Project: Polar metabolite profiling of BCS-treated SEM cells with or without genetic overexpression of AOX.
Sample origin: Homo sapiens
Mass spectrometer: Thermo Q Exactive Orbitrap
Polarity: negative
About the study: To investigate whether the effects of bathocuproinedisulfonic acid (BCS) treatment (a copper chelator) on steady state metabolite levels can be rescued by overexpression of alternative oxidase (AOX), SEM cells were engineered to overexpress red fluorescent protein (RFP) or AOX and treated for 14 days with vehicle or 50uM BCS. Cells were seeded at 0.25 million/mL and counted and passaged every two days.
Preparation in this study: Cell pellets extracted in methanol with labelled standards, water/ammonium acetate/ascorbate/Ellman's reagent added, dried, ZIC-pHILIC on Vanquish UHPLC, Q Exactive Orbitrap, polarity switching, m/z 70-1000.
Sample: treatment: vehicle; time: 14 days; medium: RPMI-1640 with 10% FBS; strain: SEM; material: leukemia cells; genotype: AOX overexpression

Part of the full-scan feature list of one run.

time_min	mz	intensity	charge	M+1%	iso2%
14.65	112.988	1.5e5	-	-	-
14.78	129.019	5.6e5	-	-	-
14.83	298.914	5.3e4	-	-	-
14.91	112.988	1.6e5	-	-	-
14.93	258.921	1.1e5	-	-	-
14.99	281.249	2.4e5	1	20	-
14.99	279.233	1.0e5	-	-	-
14.99	254.982	7.2e4	-	-	-
15.09	115.076	6.9e5	-	-	-
15.09	129.019	5.3e5	-	-	-
15.09	214.000	7.2e4	-	-	-
15.12	112.988	1.5e5	-	-	-
15.14	238.892	1.2e5	-	-	-
15.32	213.982	2.4e5	-	-	-
15.38	80.965	3.6e5	-	-	-
15.38	112.988	1.6e5	-	-	-
15.40	137.941	5.7e4	-	-	-
15.53	141.002	1.1e5	-	-	-
15.53	444.948	9.7e4	-	-	-
15.56	156.943	8.7e4	-	-	-
15.58	121.029	7.3e5	-	-	-
15.73	351.003	5.2e4	1	22	32
15.74	129.019	5.2e5	-	-	-
15.77	112.988	1.5e5	-	-	-
15.79	406.903	1.1e5	-	-	-
15.82	93.019	8.0e4	-	-	-
15.82	271.987	6.4e4	-	-	-
15.84	115.076	7.6e5	-	-	-
15.87	80.965	3.5e5	-	-	-
15.87	135.945	1.4e5	-	-	-
15.92	152.989	2.2e5	-	-	-
15.97	363.977	5.8e4	-	-	-
15.97	167.038	5.7e4	-	-	-
16.18	328.925	1.6e5	-	-	-
16.21	112.988	1.3e5	-	-	-
16.26	172.958	5.6e5	-	-	-
16.26	154.947	1.9e5	-	-	-
16.39	93.019	5.9e4	-	-	-
16.39	173.958	5.5e4	-	-	-
16.42	279.233	6.9e4	-	-	-
16.44	170.028	5.3e4	-	-	-
16.49	87.045	3.1e5	-	-	-
16.52	129.019	4.8e5	-	-	-
16.52	105.019	3.4e5	-	-	-
16.60	112.988	1.6e5	-	-	-
16.75	80.965	3.3e5	-	-	-
16.75	314.886	6.8e4	-	-	-
16.78	250.948	1.1e5	-	-	-
16.86	112.988	1.4e5	-	-	-
16.86	93.019	7.4e4	-	-	-
17.09	115.076	7.5e5	-	-	-
17.09	112.988	1.2e5	-	-	-
17.09	93.019	6.4e4	-	-	-
17.15	80.965	3.1e5	-	-	-
17.28	93.019	5.9e4	-	-	-
17.38	154.960	6.6e4	-	-	-
17.41	180.958	6.4e4	-	-	-
17.48	254.919	7.3e4	-	-	-
17.48	394.965	7.8e5	-	-	-
17.48	172.970	8.5e4	-	-	-
17.48	396.961	6.9e4	-	-	-
17.51	395.969	1.1e5	-	-	-
17.56	94.993	2.2e5	-	-	-
17.56	335.017	8.8e4	1	16	-
17.61	100.040	5.9e4	-	-	-
17.64	246.930	6.5e4	-	-	-
17.64	350.870	5.7e4	-	-	-
17.69	93.019	6.5e4	-	-	-
17.74	129.019	4.6e5	-	-	-
17.74	80.965	3.4e5	-	-	-
17.77	109.041	6.0e4	-	-	-
17.79	129.031	1.3e5	-	-	-
17.82	129.019	3.5e5	-	-	-
17.82	99.009	2.9e5	-	-	-
17.82	86.025	5.7e4	-	-	-
17.84	166.015	9.6e4	-	-	-
17.84	200.957	8.4e4	-	-	-
17.84	228.837	7.9e4	-	-	-
17.84	122.931	7.0e4	-	-	-
17.84	220.147	5.9e4	-	-	-
17.86	306.922	1.4e5	-	-	-
17.87	498.819	1.5e5	-	-	-
17.87	140.934	1.3e5	-	-	-
17.87	127.003	1.1e5	-	-	-
17.87	204.913	7.5e4	-	-	-
17.87	860.386	7.4e4	-	-	-
17.89	180.926	5.1e5	-	-	-
17.89	288.887	1.9e5	-	-	-
17.89	137.036	1.2e5	-	-	-
17.89	115.003	8.5e4	-	-	-
17.89	460.825	5.5e4	-	-	-
17.92	272.921	9.4e5	-	-	-
17.92	162.953	4.4e5	-	-	-
17.92	188.930	2.7e5	-	-	-
17.92	79.865	2.2e5	-	-	-
17.92	248.895	1.8e5	-	-	-
17.92	228.842	1.5e5	-	-	-
17.92	237.932	1.5e5	-	-	-
17.92	103.412	1.3e5	-	-	-
17.92	162.951	1.1e5	-	-	-
17.92	838.396	1.1e5	-	-	-
17.92	222.915	9.7e4	-	-	-
17.94	416.842	5.5e4	-	-	-
17.94	352.863	4.5e5	-	-	-
17.94	228.941	3.7e5	-	-	-
17.94	91.639	3.7e5	-	-	-
17.94	458.827	2.2e5	-	-	-
17.94	388.887	1.8e5	-	-	-
17.94	229.022	1.7e5	-	-	-
17.94	100.002	1.5e5	-	-	-
17.94	257.922	1.4e5	-	-	-
17.94	123.003	1.3e5	-	-	-
17.94	122.931	1.2e5	-	-	-
17.94	73.978	1.2e5	-	-	-
17.94	266.929	1.1e5	-	-	-
17.94	85.752	1.1e5	-	-	-
17.94	139.001	1.1e5	-	-	-
17.94	359.891	1.1e5	-	-	-
17.94	295.038	1.0e5	-	-	-
17.94	83.726	9.1e4	-	-	-
17.94	205.974	7.2e4	-	-	-
17.94	564.791	6.0e4	-	-	-
17.96	246.898	5.5e5	-	-	-
17.96	269.958	4.7e5	-	-	-
17.97	789.409	7.2e5	-	-	-
17.97	164.964	6.5e5	-	-	-
17.97	860.053	5.8e5	-	-	-
17.97	228.942	4.4e5	-	-	-
17.97	156.955	2.3e5	-	-	-
17.97	122.972	2.0e5	-	-	-
17.97	162.904	1.8e5	-	-	-
17.97	246.942	1.6e5	-	-	-
17.97	951.194	1.6e5	-	-	-
17.97	315.402	1.6e5	-	-	-
17.97	580.814	1.5e5	-	-	-
17.97	614.303	1.4e5	-	-	-
17.97	82.973	1.4e5	-	-	-
17.97	311.939	1.3e5	-	-	-
17.97	82.087	1.3e5	-	-	-
17.97	641.779	1.3e5	-	-	-
17.97	230.947	1.2e5	-	-	-
17.97	100.219	9.4e4	-	-	-
17.97	87.974	8.4e4	-	-	-
17.97	231.943	8.3e4	-	-	-
17.97	93.861	7.7e4	-	-	-
17.99	230.936	9.9e5	-	-	-
17.99	522.863	6.7e5	-	-	-
17.99	294.869	1.8e5	-	-	-
17.99	354.860	1.5e5	-	-	-
17.99	469.854	6.9e4	-	-	-
17.99	897.709	1.3e6	-	-	-
17.99	613.803	1.2e6	1	37	-
17.99	908.711	1.1e6	-	-	-
17.99	825.733	1.1e6	1	42	-
17.99	864.724	9.9e5	-	-	-
17.99	402.873	9.0e5	-	-	-
17.99	164.978	8.4e5	-	-	-
17.99	950.693	7.9e5	-	-	-
17.99	484.850	5.9e5	-	-	-
17.99	772.250	5.9e5	2	68	-
17.99	873.383	5.8e5	-	-	-
17.99	613.301	5.6e5	-	-	-
17.99	277.925	5.2e5	-	-	-
17.99	286.890	5.2e5	-	-	-
17.99	150.962	3.8e5	-	-	-
17.99	203.987	3.5e5	-	-	-
17.99	334.875	3.2e5	-	-	-
17.99	392.855	3.2e5	-	-	-
17.99	706.784	2.6e5	-	-	-
17.99	229.026	1.9e5	-	-	-
17.99	789.743	1.9e5	-	-	-
17.99	832.744	1.8e5	-	-	-
17.99	372.894	1.6e5	-	-	-
17.99	527.330	1.4e5	-	-	-
17.99	402.373	1.0e5	-	-	-
17.99	399.884	9.7e4	-	-	-
18.01	453.850	1.3e6	-	-	-
18.01	548.829	2.8e5	-	-	-
18.01	244.963	2.4e5	-	-	-
18.01	620.815	1.5e5	-	-	-
18.01	256.927	1.3e6	-	-	-
18.01	362.891	1.0e6	-	-	-
18.01	296.920	8.8e5	-	-	-
18.01	82.975	8.5e5	-	-	-
18.01	802.741	8.1e5	-	-	-
18.01	739.261	6.9e5	-	-	-
18.01	970.689	6.3e5	-	-	-
18.01	468.855	6.1e5	-	-	-
18.01	838.063	5.8e5	-	-	-
18.01	171.960	4.9e5	-	-	-
18.01	588.836	4.9e5	-	-	-
18.01	825.231	4.6e5	-	-	-
18.01	792.245	4.6e5	-	-	-
18.01	683.443	4.3e5	-	-	-
18.01	845.230	3.6e5	-	-	-
18.01	686.781	3.0e5	-	-	-
18.01	79.865	2.8e5	-	-	-
18.01	103.413	2.4e5	-	-	-
18.01	932.698	2.3e5	-	-	-
18.01	931.195	2.3e5	-	-	-
